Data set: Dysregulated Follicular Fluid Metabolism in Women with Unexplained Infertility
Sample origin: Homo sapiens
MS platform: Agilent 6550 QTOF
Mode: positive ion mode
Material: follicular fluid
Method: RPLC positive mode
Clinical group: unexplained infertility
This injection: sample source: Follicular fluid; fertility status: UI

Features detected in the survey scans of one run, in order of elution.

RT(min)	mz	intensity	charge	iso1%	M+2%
6.15	154.1207	2.6e3	-	-	-
6.15	219.1338	2.5e3	-	-	-
6.20	140.1048	1.5e4	-	-	-
6.20	203.1082	1.4e4	-	-	-
6.20	441.1869	1.0e4	-	-	-
6.20	414.2661	8.9e3	-	-	-
6.20	385.3358	8.7e3	-	-	-
6.20	643.3719	8.3e3	-	-	-
6.20	243.0982	6.5e3	-	-	-
6.20	352.2070	5.7e3	-	-	-
6.20	342.0751	5.5e3	-	-	-
6.20	329.1324	4.8e3	-	-	-
6.20	197.1498	4.7e3	-	-	-
6.20	165.1244	4.2e3	-	-	-
6.25	330.2207	1.4e4	-	-	-
6.25	513.2321	8.8e3	-	-	-
6.25	136.1100	8.3e3	-	-	-
6.25	534.3050	7.1e3	-	-	-
6.25	372.2624	6.9e3	-	-	-
6.25	237.1809	6.7e3	-	-	-
6.25	331.0383	6.6e3	-	-	-
6.25	376.0954	6.3e3	-	-	-
6.25	503.3158	6.2e3	-	-	-
6.25	265.1029	6.2e3	-	-	-
6.25	309.2000	6.1e3	-	-	-
6.25	149.1053	5.5e3	-	-	-
6.25	138.1255	4.8e3	-	-	-
6.25	284.9970	4.7e3	-	-	-
6.25	322.1959	4.6e3	-	-	-
6.25	353.0199	4.1e3	-	-	-
6.25	255.1912	3.6e3	-	-	-
6.25	250.1844	3.5e3	-	-	-
6.25	441.1364	3.3e3	-	-	-
6.25	515.2878	3.1e3	-	-	-
6.25	203.1391	3.0e3	-	-	-
6.25	518.3087	2.7e3	-	-	-
6.25	215.1031	2.5e3	-	-	-
6.25	535.2121	2.2e3	-	-	-
6.31	446.2908	1.6e4	-	-	-
6.31	348.2203	1.1e4	1	23	-
6.31	403.1694	9.3e3	-	-	-
6.31	385.1588	8.9e3	-	-	-
6.31	293.1045	7.9e3	-	-	-
6.31	550.3192	6.5e3	-	-	-
6.31	502.2960	6.5e3	-	-	-
6.31	328.1499	5.8e3	-	-	-
6.31	413.2685	5.5e3	-	-	-
6.31	142.1565	5.5e3	-	-	-
6.31	365.2111	5.0e3	-	-	-
6.31	193.1195	4.9e3	-	-	-
6.31	354.2231	4.5e3	-	-	-
6.31	562.2875	4.4e3	-	-	-
6.31	202.1040	4.4e3	-	-	-
6.31	414.2987	3.6e3	-	-	-
6.31	291.1903	3.3e3	-	-	-
6.31	217.1187	3.3e3	-	-	-
6.31	181.1555	2.9e3	-	-	-
6.31	197.1276	2.9e3	-	-	-
6.31	729.4066	2.8e3	-	-	-
6.31	187.1084	2.3e3	-	-	-
6.35	167.0797	1.6e4	-	-	-
6.35	469.3202	1.3e4	1	31	-
6.35	356.2380	1.3e4	-	-	-
6.35	209.1497	1.2e4	-	-	-
6.35	193.1343	1.1e4	-	-	-
6.35	362.2482	1.1e4	-	-	-
6.35	269.1872	8.8e3	1	30	-
6.35	285.2126	6.4e3	-	-	-
6.35	267.1910	4.9e3	-	-	-
6.35	301.0704	4.8e3	-	-	-
6.35	227.1732	4.5e3	-	-	-
6.35	336.2138	4.3e3	-	-	-
6.35	191.1399	4.2e3	-	-	-
6.35	262.2331	3.7e3	-	-	-
6.35	583.3142	3.7e3	-	-	-
6.35	371.1912	3.6e3	-	-	-
6.35	239.0482	3.4e3	-	-	-
6.35	370.2507	3.2e3	-	-	-
6.35	247.1636	2.9e3	-	-	-
6.35	307.1869	2.8e3	-	-	-
6.35	321.1994	2.6e3	-	-	-
6.40	407.2204	1.4e4	-	-	-
6.40	429.1843	1.2e4	1	28	-
6.40	362.7536	1.1e4	2	64	-
6.40	376.2783	9.7e3	1	31	-
6.40	443.2823	7.6e3	-	-	-
6.40	357.2533	7.0e3	-	-	-
6.40	226.2125	5.8e3	-	-	-
6.40	377.1871	5.1e3	-	-	-
6.40	620.2915	4.4e3	-	-	-
6.40	420.1956	4.0e3	-	-	-
6.40	169.0978	3.9e3	-	-	-
6.40	237.1583	3.6e3	-	-	-
6.40	259.1663	3.3e3	-	-	-
6.40	490.2003	3.1e3	-	-	-
6.40	366.2777	3.0e3	-	-	-
6.40	201.1239	2.6e3	-	-	-
6.46	661.4371	1.6e4	1	44	-
6.46	565.2759	1.6e4	-	-	-
6.46	768.5267	1.5e4	1	43	-
6.46	253.1903	1.5e4	1	21	-
6.46	353.2051	1.3e4	-	-	-
6.46	182.1870	1.2e4	-	-	-
6.46	138.0892	1.0e4	-	-	-
6.46	256.8468	9.0e3	-	-	-
6.46	482.1167	8.4e3	-	-	-
6.46	473.2150	8.1e3	-	-	-
6.46	274.1392	6.7e3	-	-	-
6.46	465.2606	6.4e3	-	-	-
6.46	436.2446	5.9e3	-	-	-
6.46	272.2043	5.3e3	-	-	-
6.46	296.2089	5.0e3	-	-	-
6.46	521.2839	4.8e3	-	-	-
6.46	283.1806	4.6e3	-	-	-
6.46	175.1441	4.4e3	-	-	-
6.46	213.1603	4.4e3	-	-	-
6.46	339.1725	4.3e3	-	-	-
6.46	457.2370	4.3e3	-	-	-
6.46	564.3025	4.3e3	-	-	-
6.46	124.0820	4.2e3	-	-	-
6.46	485.3059	4.2e3	-	-	-
6.46	363.2080	4.0e3	-	-	-
6.46	205.1548	3.9e3	-	-	-
6.46	312.1561	3.7e3	-	-	-
6.46	211.1420	3.6e3	-	-	-
6.46	523.2798	3.5e3	-	-	-
6.46	285.1712	3.4e3	-	-	-
6.46	150.1252	3.4e3	-	-	-
6.46	217.1587	3.2e3	-	-	-
6.46	499.2919	3.0e3	-	-	-
6.46	323.2143	2.9e3	-	-	-
6.46	386.1636	2.8e3	-	-	-
6.46	261.1439	2.5e3	-	-	-
6.50	699.3969	1.5e4	1	35	-
6.50	360.2684	1.1e4	-	-	-
6.50	255.1581	9.1e3	-	-	-
6.50	458.2883	6.6e3	-	-	-
6.50	373.1722	6.0e3	-	-	-
6.50	469.1761	5.2e3	-	-	-
6.50	531.3923	4.7e3	-	-	-
6.50	199.1444	4.1e3	-	-	-
6.50	303.1910	3.3e3	-	-	-
6.50	211.1650	3.2e3	-	-	-
6.50	163.1450	3.2e3	-	-	-
6.50	325.1955	2.8e3	-	-	-
6.50	243.1307	2.8e3	-	-	-
6.50	189.1604	2.5e3	-	-	-
6.50	183.1130	2.5e3	-	-	-
6.57	434.7740	1.6e4	2	55	-
6.57	358.2626	1.5e4	-	-	-
6.57	444.2909	1.3e4	-	-	-
6.57	400.2791	1.2e4	1	37	-
6.57	350.2014	9.5e3	2	35	-
6.57	479.2759	6.3e3	-	-	-
6.57	564.2356	5.8e3	-	-	-
6.57	622.3070	5.5e3	-	-	-
6.57	458.3236	4.5e3	-	-	-
6.57	360.1908	4.1e3	-	-	-
6.57	191.1756	3.3e3	-	-	-
6.61	567.3556	1.1e4	-	-	-
6.61	371.2700	8.2e3	-	-	-
6.61	574.2778	7.4e3	-	-	-
6.61	488.2970	5.6e3	-	-	-
6.61	182.1506	4.8e3	-	-	-
6.61	214.2127	4.3e3	-	-	-
6.61	603.3324	4.1e3	-	-	-
6.61	413.1318	3.2e3	-	-	-
6.61	175.0131	3.1e3	-	-	-
6.61	487.2989	2.9e3	-	-	-
6.61	406.2376	2.7e3	-	-	-
6.61	374.2827	2.5e3	-	-	-
6.66	488.3351	1.1e4	-	-	-
6.66	470.3609	7.1e3	-	-	-
6.66	740.2791	6.9e3	1	54	39
6.66	219.1460	4.0e3	-	-	-
6.66	293.1725	3.8e3	-	-	-
6.72	331.1252	1.6e4	1	18	-
6.72	609.3008	1.6e4	-	-	-
6.72	322.2060	1.1e4	-	-	-
6.72	643.4071	1.1e4	-	-	-
6.72	632.3764	7.0e3	-	-	-
6.72	502.3141	4.8e3	-	-	-
6.72	298.1968	4.0e3	-	-	-
6.72	441.2886	3.6e3	-	-	-
6.72	186.0629	2.7e3	-	-	-
6.76	518.3446	1.3e4	1	30	-
6.76	330.2576	9.7e3	-	-	-
6.76	644.4410	7.3e3	1	44	-
6.76	406.7789	7.0e3	2	51	-
6.76	400.3220	4.6e3	-	-	-
6.76	523.2993	4.4e3	-	-	-
6.76	502.3485	4.2e3	-	-	-
6.76	601.3636	3.4e3	-	-	-
6.76	424.2992	3.0e3	-	-	-
6.76	456.7866	3.0e3	2	87	-
6.83	458.2449	9.4e3	-	-	-
6.83	477.2606	7.9e3	-	-	-
6.83	490.2723	6.6e3	-	-	-
6.83	102.0447	6.4e3	-	-	-
6.83	485.2646	6.2e3	-	-	-
6.83	256.1001	6.0e3	2	39	-
6.83	263.1237	4.4e3	-	-	-
6.83	652.2939	4.3e3	-	-	-
6.83	372.2149	4.2e3	-	-	-
6.83	617.3472	4.2e3	-	-	-
6.83	200.1971	3.7e3	-	-	-
6.83	508.2629	3.5e3	-	-	-
6.83	743.4223	3.2e3	-	-	-
6.83	532.3243	2.7e3	-	-	-
6.87	851.3864	1.6e4	1	59	-
6.87	438.3143	1.4e4	1	32	-
6.87	149.0932	1.4e4	-	-	-
6.87	441.2017	1.2e4	1	36	-
6.87	339.2448	1.0e4	-	-	-
6.87	532.3609	9.7e3	-	-	-
6.87	499.1565	6.0e3	-	-	-
6.87	444.2337	5.8e3	-	-	-
6.87	277.1022	5.0e3	-	-	-
6.87	500.2944	4.6e3	-	-	-
6.87	459.2142	4.2e3	-	-	-
6.87	823.3636	4.0e3	-	-	-
6.87	696.4546	2.9e3	-	-	-
6.87	318.2104	2.9e3	-	-	-
6.87	145.0473	2.5e3	-	-	-
6.87	854.4161	2.4e3	-	-	-
6.87	391.7574	2.3e3	-	-	-
6.92	104.0600	1.5e4	-	-	-
6.92	288.2481	1.3e4	1	22	-
6.92	127.0360	9.4e3	-	-	-
6.92	882.4484	8.9e3	1	51	-
6.92	531.2809	5.5e3	-	-	-
6.92	147.0621	5.4e3	-	-	-
6.92	129.0523	5.2e3	-	-	-
6.92	227.0796	4.7e3	-	-	-
6.92	532.2844	3.9e3	-	-	-
6.92	266.2435	3.2e3	-	-	-
6.92	529.3050	3.1e3	-	-	-
6.92	571.2732	3.1e3	-	-	-
6.92	546.3401	3.0e3	-	-	-
6.92	199.1083	3.0e3	-	-	-
6.92	495.1443	2.5e3	-	-	-
6.98	441.7818	1.7e4	2	52	-
6.98	254.2436	1.4e4	1	21	-
6.98	133.0623	1.4e4	-	-	-
6.98	653.3257	1.2e4	-	-	-
6.98	417.3476	1.1e4	-	-	-
6.98	161.0932	6.1e3	-	-	-
6.98	489.1278	5.5e3	-	-	-
6.98	546.3751	4.9e3	-	-	-
6.98	716.4104	4.9e3	-	-	-
6.98	135.0426	4.6e3	-	-	-
6.98	526.3535	4.5e3	-	-	-
6.98	440.2030	4.4e3	-	-	-
6.98	203.1035	3.9e3	-	-	-
6.98	173.0927	3.3e3	-	-	-
6.98	171.0409	3.3e3	-	-	-
6.98	221.1500	3.1e3	-	-	-
6.98	478.2867	3.1e3	-	-	-
6.98	143.0463	2.1e3	-	-	-
7.02	311.1968	1.6e4	-	-	-
7.02	357.2088	1.0e4	2	43	-
7.02	597.3299	7.5e3	1	35	-
7.02	305.1697	7.5e3	-	-	-
7.02	350.2261	6.5e3	-	-	-
7.02	221.1135	6.2e3	-	-	-
7.02	366.2584	6.0e3	-	-	-
7.02	302.1715	5.1e3	-	-	-
7.02	241.1179	4.6e3	-	-	-
7.02	273.1411	4.6e3	-	-	-
7.02	351.2367	4.5e3	-	-	-
7.02	285.2856	3.9e3	-	-	-
7.02	430.3122	3.7e3	-	-	-
7.02	294.2024	3.5e3	-	-	-
7.02	173.0572	3.5e3	-	-	-
7.02	299.1589	3.5e3	-	-	-
7.02	341.1707	3.3e3	-	-	-
7.02	294.8568	3.2e3	-	-	-
7.02	213.1237	3.1e3	-	-	-
7.02	499.3013	2.8e3	-	-	-
7.02	404.3304	2.6e3	-	-	-
7.02	227.1013	2.6e3	-	-	-
7.09	343.2890	1.4e4	-	-	-
7.09	302.2097	1.3e4	-	-	-
7.09	244.2593	1.1e4	-	-	-
7.09	240.2281	1.1e4	-	-	-
7.09	505.3269	9.7e3	1	30	-
7.09	576.3840	9.1e3	-	-	-
7.09	308.1207	8.1e3	1	30	-
7.09	233.1862	7.7e3	-	-	-
7.09	322.2331	7.1e3	-	-	-
7.09	483.3450	6.6e3	-	-	-
7.09	327.1527	5.7e3	-	-	-
7.09	386.2253	5.5e3	-	-	-
7.09	249.1083	5.0e3	-	-	-
7.09	381.2564	3.9e3	-	-	-
7.09	749.3883	3.6e3	-	-	-
7.09	355.1494	3.4e3	-	-	-
7.09	341.2563	3.1e3	-	-	-
7.09	376.2988	3.0e3	-	-	-
7.09	641.4276	2.8e3	-	-	-
7.09	882.5556	2.6e3	-	-	-
7.09	181.0970	2.5e3	-	-	-
7.09	268.1225	2.5e3	-	-	-
7.13	414.2963	1.1e4	-	-	-
7.13	535.0274	1.1e4	1	30	-
7.13	157.0981	7.2e3	-	-	-
7.13	351.2090	5.3e3	-	-	-
7.13	469.2862	5.2e3	-	-	-
7.13	590.4007	4.7e3	-	-	-
7.13	219.1702	4.4e3	-	-	-
7.13	261.1931	4.4e3	-	-	-
7.13	285.1833	3.6e3	-	-	-
7.13	195.1141	3.4e3	-	-	-
7.13	303.2185	3.1e3	-	-	-
7.13	448.3009	2.7e3	-	-	-
7.13	265.2108	2.7e3	-	-	-
7.13	519.1782	2.6e3	-	-	-
7.13	384.1924	2.4e3	-	-	-
7.18	209.1270	1.3e4	1	22	-
7.18	562.3710	1.2e4	1	28	-
7.18	281.2215	1.1e4	1	29	-
7.18	636.4066	1.1e4	-	-	-
7.18	697.3521	1.0e4	-	-	-
7.18	311.2226	9.9e3	-	-	-
7.18	214.2493	8.8e3	-	-	-
7.18	538.3293	7.9e3	-	-	-
7.18	395.1403	5.6e3	-	-	-
7.18	388.9984	4.3e3	-	-	-
7.18	189.1606	4.1e3	-	-	-
7.18	207.1703	3.9e3	-	-	-
7.18	267.1695	3.5e3	-	-	-
7.18	310.2310	2.3e3	-	-	-
7.25	142.0745	6.4e3	-	-	-
7.25	489.2653	6.1e3	-	-	-
7.25	155.0825	5.2e3	-	-	-
7.25	163.1092	4.5e3	-	-	-
7.25	386.2015	4.4e3	-	-	-
7.25	447.1629	4.2e3	-	-	-
7.25	251.1948	3.4e3	-	-	-
7.25	247.2222	3.4e3	-	-	-
7.25	225.1584	2.6e3	-	-	-
7.29	412.2993	1.7e4	-	-	-
7.29	273.2166	1.4e4	1	25	-
7.29	269.2039	1.3e4	-	-	-
7.29	159.1140	1.1e4	-	-	-
7.29	388.2991	1.1e4	1	22	-
7.29	313.1154	9.4e3	-	-	-
7.29	226.2488	9.0e3	-	-	-
7.29	215.1756	8.3e3	-	-	-
7.29	173.1294	8.2e3	-	-	-
7.29	171.1139	6.6e3	-	-	-
7.29	391.1576	6.4e3	-	-	-
7.29	201.1600	6.3e3	-	-	-
7.29	620.4118	6.2e3	-	-	-
7.29	161.1296	5.5e3	-	-	-
7.29	337.2282	5.0e3	-	-	-
7.29	392.2420	4.8e3	2	54	-
7.29	165.0665	4.6e3	-	-	-
7.29	328.2362	4.6e3	-	-	-
7.29	199.1444	4.6e3	-	-	-
7.29	374.2693	4.3e3	-	-	-
7.29	255.1632	4.3e3	-	-	-
7.29	241.1999	4.2e3	-	-	-
7.29	223.1420	4.1e3	-	-	-
7.29	197.1287	4.1e3	-	-	-
7.29	241.1537	4.0e3	-	-	-
7.29	183.1133	3.9e3	-	-	-
7.29	491.2585	3.9e3	-	-	-
7.29	648.4398	3.7e3	-	-	-
7.29	400.2185	3.2e3	-	-	-
7.29	683.4005	3.1e3	-	-	-
7.29	229.1536	2.9e3	-	-	-
7.34	256.2068	1.2e4	-	-	-
7.34	239.1750	1.1e4	-	-	-
7.34	131.0832	9.8e3	-	-	-
7.34	440.2707	9.4e3	-	-	-
7.34	454.3087	8.4e3	-	-	-
7.34	297.1285	7.5e3	-	-	-
7.34	310.1968	7.0e3	-	-	-
7.34	410.2840	6.7e3	-	-	-
7.34	337.2086	6.2e3	-	-	-
7.34	441.2425	5.5e3	-	-	-
7.34	213.1599	5.3e3	-	-	-
7.34	227.1753	4.6e3	-	-	-
7.34	634.4261	4.3e3	-	-	-
7.34	317.1109	4.0e3	-	-	-
7.34	333.1993	3.8e3	-	-	-
7.34	580.2783	3.8e3	-	-	-
7.34	245.1860	3.8e3	-	-	-
7.34	442.2455	3.3e3	-	-	-
7.34	515.2609	3.1e3	-	-	-
7.34	447.1915	2.9e3	-	-	-
7.34	237.1545	2.7e3	-	-	-
7.40	145.0987	1.6e4	-	-	-
7.40	428.3083	1.2e4	-	-	-
7.40	606.3964	1.2e4	-	-	-
7.40	237.1082	1.2e4	-	-	-
7.40	631.2537	1.0e4	1	41	-
7.40	379.1458	9.7e3	-	-	-
7.40	335.2162	8.8e3	-	-	-
